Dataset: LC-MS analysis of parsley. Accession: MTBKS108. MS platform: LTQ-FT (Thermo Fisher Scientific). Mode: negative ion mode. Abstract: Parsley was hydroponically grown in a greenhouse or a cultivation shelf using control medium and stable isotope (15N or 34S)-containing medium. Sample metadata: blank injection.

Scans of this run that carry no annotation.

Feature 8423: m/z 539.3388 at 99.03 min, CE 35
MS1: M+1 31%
221.1485 -- 50
237.2135 -- 34
293.1462 -- 1000
477.4913 -- 57
479.4301 -- 58
493.3320 -- 72
495.3952 -- 152
503.3124 -- 53
505.5718 -- 31
520.8286 -- 207
521.5316 -- 379
522.7984 -- 53

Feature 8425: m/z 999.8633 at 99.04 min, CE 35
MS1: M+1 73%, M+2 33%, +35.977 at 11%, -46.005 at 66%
452.0129 -- 43
520.2783 -- 50
531.0825 -- 67
533.4417 -- 78
553.3850 -- 119
602.2229 -- 211
645.1592 -- 114
667.9940 -- 79
669.2684 -- 322
678.3688 -- 180
709.1392 -- 134
716.7560 -- 57
763.4236 -- 50
821.8032 -- 50
829.5715 -- 54
867.3917 -- 133
869.3376 -- 40
927.7864 -- 43
966.5513 -- 67
979.9912 -- 210
981.5388 -- 1000
982.5427 -- 167

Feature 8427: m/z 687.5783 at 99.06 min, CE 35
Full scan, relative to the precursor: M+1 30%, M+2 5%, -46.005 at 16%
433.9153 -- 44
609.2595 -- 33
641.6573 -- 84
642.6375 -- 1000
652.4282 -- 34
670.4528 -- 58

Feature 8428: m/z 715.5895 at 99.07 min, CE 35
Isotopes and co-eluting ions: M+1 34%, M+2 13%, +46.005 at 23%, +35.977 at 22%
461.4842 -- 424
669.5042 -- 39
699.6934 -- 1000

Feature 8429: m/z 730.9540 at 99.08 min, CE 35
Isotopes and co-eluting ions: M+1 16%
281.1217 -- 157
330.9679 -- 324
368.8077 -- 226
381.1107 -- 601
476.1912 -- 221
479.3481 -- 194
530.9817 -- 551
587.6414 -- 105
600.2741 -- 108
612.0716 -- 194
658.8426 -- 130
669.4499 -- 250
671.7064 -- 148
672.7281 -- 115
684.2950 -- 321
686.4315 -- 271
687.5715 -- 185
710.6363 -- 163
712.2122 -- 615
713.2009 -- 1000
715.1211 -- 191
715.7614 -- 129

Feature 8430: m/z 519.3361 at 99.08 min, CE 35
265.1251 -- 161
475.3323 -- 393
476.3336 -- 120
477.2693 -- 37
501.3561 -- 1000
502.5234 -- 417
503.4437 -- 362
504.4191 -- 207

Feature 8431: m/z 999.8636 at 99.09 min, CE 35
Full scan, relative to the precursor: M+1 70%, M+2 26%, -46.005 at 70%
453.7739 -- 245
478.8477 -- 83
551.4473 -- 100
563.3864 -- 83
668.2275 -- 209
669.2866 -- 586
695.3831 -- 71
732.2645 -- 158
751.8308 -- 70
787.5225 -- 97
852.0005 -- 222
873.9340 -- 111
897.7603 -- 62
899.9292 -- 65
919.5306 -- 111
931.6688 -- 80
955.3601 -- 151
960.2646 -- 164
963.4619 -- 58
980.1578 -- 239
981.5848 -- 1000
982.6094 -- 195

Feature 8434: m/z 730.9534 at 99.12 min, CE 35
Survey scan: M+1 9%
255.2646 -- 134
281.0884 -- 603
318.7924 -- 200
331.1508 -- 149
355.2058 -- 136
381.2253 -- 142
400.1570 -- 124
413.4623 -- 142
417.3198 -- 144
476.3369 -- 288
484.3403 -- 180
531.0973 -- 182
561.7907 -- 167
603.2944 -- 161
671.4886 -- 163
684.5672 -- 395
686.4435 -- 215
687.7063 -- 247
711.0663 -- 303
712.4554 -- 715
713.5415 -- 1000
715.7001 -- 279

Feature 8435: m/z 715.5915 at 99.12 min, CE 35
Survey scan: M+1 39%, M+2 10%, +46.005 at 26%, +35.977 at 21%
461.3355 -- 447
669.5358 -- 37
699.6359 -- 1000

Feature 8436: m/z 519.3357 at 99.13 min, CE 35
265.1620 -- 156
474.7756 -- 39
475.3849 -- 282
476.4534 -- 127
501.3707 -- 1000
502.4022 -- 376
503.3663 -- 493
504.4460 -- 133

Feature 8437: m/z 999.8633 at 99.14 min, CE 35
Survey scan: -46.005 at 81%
519.5326 -- 460
521.6250 -- 190
536.8029 -- 116
669.0068 -- 320
716.9194 -- 198
741.6101 -- 313
812.5352 -- 103
817.2650 -- 141
835.6764 -- 286
848.1987 -- 165
879.6871 -- 179
887.3138 -- 109
895.6722 -- 310
915.9445 -- 166
936.0706 -- 328
937.5789 -- 215
953.7854 -- 382
955.6084 -- 250
965.7203 -- 341
981.5789 -- 1000
982.2201 -- 421
983.0552 -- 417

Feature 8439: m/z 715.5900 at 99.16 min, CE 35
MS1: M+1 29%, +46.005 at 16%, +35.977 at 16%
461.3027 -- 400
697.3730 -- 31
699.6812 -- 1000

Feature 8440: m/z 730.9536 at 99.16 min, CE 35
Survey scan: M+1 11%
218.8750 -- 159
278.7815 -- 154
281.0928 -- 262
331.0356 -- 353
369.3051 -- 166
380.8634 -- 213
431.1745 -- 199
467.4556 -- 155
477.4166 -- 227
481.1332 -- 148
490.8230 -- 147
529.0110 -- 187
534.1571 -- 201
581.1503 -- 303
592.1914 -- 209
669.8221 -- 146
684.2294 -- 189
687.6165 -- 321
691.1818 -- 189
710.9540 -- 693
712.3798 -- 734
713.3840 -- 1000

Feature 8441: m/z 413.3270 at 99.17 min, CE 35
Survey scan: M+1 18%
339.3232 -- 93
350.8545 -- 54
355.2876 -- 86
367.3130 -- 69
369.2307 -- 90
377.4190 -- 108
379.4116 -- 502
383.2936 -- 39
393.2740 -- 36
395.2872 -- 1000

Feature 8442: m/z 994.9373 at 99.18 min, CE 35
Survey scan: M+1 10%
488.7134 -- 61
779.4943 -- 49
816.6843 -- 54
834.9142 -- 84
845.9742 -- 74
854.3438 -- 59
874.5986 -- 41
928.9763 -- 78
930.9250 -- 1000
936.6699 -- 58
948.7405 -- 32
950.0176 -- 51
950.8230 -- 118
954.8961 -- 58
974.9039 -- 160
976.2244 -- 246
977.2959 -- 153

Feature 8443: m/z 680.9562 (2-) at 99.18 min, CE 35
281.1279 -- 130
331.1113 -- 406
380.7721 -- 115
482.3234 -- 164
508.0380 -- 147
564.6486 -- 296
565.7853 -- 134
578.3636 -- 118
581.7971 -- 167
593.4854 -- 95
607.9355 -- 202
618.6616 -- 174
619.7188 -- 95
620.4938 -- 263
621.8168 -- 525
634.8777 -- 168
636.7463 -- 296
651.1255 -- 187
653.0983 -- 139
661.0848 -- 98
662.5626 -- 1000
663.4485 -- 599

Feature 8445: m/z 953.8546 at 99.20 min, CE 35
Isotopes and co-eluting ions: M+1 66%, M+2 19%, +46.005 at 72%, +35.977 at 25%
699.6827 -- 348
700.6388 -- 645
936.5628 -- 35
938.1477 -- 121
938.8386 -- 1000

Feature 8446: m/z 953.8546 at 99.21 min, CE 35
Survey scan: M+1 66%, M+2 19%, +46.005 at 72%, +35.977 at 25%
699.5583 -- 925
937.7560 -- 1000

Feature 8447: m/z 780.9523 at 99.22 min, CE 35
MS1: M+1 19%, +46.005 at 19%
269.0976 -- 31
331.2558 -- 44
676.2858 -- 40
706.9474 -- 30
735.7694 -- 35
736.6257 -- 51
737.5186 -- 120
744.4854 -- 49
762.5607 -- 1000
763.5460 -- 63

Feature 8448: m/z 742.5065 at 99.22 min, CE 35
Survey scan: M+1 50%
412.2961 -- 1000
697.7120 -- 65
698.5272 -- 59
723.6258 -- 88
724.5817 -- 125

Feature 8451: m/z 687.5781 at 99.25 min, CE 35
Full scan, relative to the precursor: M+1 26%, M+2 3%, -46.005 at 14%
641.7368 -- 1000
643.5749 -- 34
669.3337 -- 51

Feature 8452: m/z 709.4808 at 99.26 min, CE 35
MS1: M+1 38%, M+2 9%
279.2317 -- 1000
280.3191 -- 269
447.2531 -- 145
448.2036 -- 44
691.6501 -- 69

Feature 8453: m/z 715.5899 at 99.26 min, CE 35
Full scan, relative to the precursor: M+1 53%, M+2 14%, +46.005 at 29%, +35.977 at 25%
461.3410 -- 301
462.3577 -- 257
699.6078 -- 345
700.6243 -- 1000

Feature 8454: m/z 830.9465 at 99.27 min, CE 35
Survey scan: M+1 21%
277.2667 -- 217
319.0123 -- 234
330.9931 -- 367
339.3701 -- 182
380.9390 -- 170
481.2315 -- 253
577.4428 -- 727
580.9656 -- 1000
615.4617 -- 280
631.2547 -- 265
646.2957 -- 236
708.2410 -- 231
770.7358 -- 652
776.4895 -- 362
784.6337 -- 595
787.5697 -- 646
792.2695 -- 186
794.5717 -- 245
795.8500 -- 180
812.6183 -- 942
813.4185 -- 280
815.6633 -- 909

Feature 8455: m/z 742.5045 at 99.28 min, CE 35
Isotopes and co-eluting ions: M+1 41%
412.2670 -- 1000
697.8203 -- 33
698.7713 -- 38
723.8005 -- 78
724.5972 -- 67

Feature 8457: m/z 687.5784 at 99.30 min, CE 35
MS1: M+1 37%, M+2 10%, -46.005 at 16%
641.0679 -- 76
641.7603 -- 1000
643.3355 -- 32
669.2989 -- 61

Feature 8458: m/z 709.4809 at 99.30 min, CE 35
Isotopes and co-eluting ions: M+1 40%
279.2608 -- 1000
447.3755 -- 140
448.3362 -- 45
691.4258 -- 67

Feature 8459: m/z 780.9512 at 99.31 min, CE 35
269.0219 -- 47
331.0730 -- 31
432.1031 -- 50
456.9700 -- 40
508.6642 -- 30
631.1390 -- 31
708.8471 -- 40
721.0831 -- 32
736.2577 -- 123
736.9213 -- 42
738.0112 -- 46
741.1492 -- 44
745.7184 -- 36
762.5296 -- 1000
763.5961 -- 46

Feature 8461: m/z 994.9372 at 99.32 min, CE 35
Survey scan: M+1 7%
378.0381 -- 42
386.3076 -- 56
457.4454 -- 30
479.0365 -- 57
513.9934 -- 83
608.3026 -- 47
702.9999 -- 89
753.7360 -- 41
754.5436 -- 47
891.2719 -- 37
930.8286 -- 1000
934.6902 -- 52
936.6383 -- 43
943.6166 -- 100
948.2905 -- 33
950.4580 -- 117
951.2622 -- 50
953.7770 -- 83
956.9777 -- 60
974.9854 -- 301
976.6986 -- 319
992.5031 -- 32

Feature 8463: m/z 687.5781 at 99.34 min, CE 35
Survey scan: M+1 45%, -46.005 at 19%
641.5630 -- 1000
666.9481 -- 30
669.4067 -- 77
671.1031 -- 44
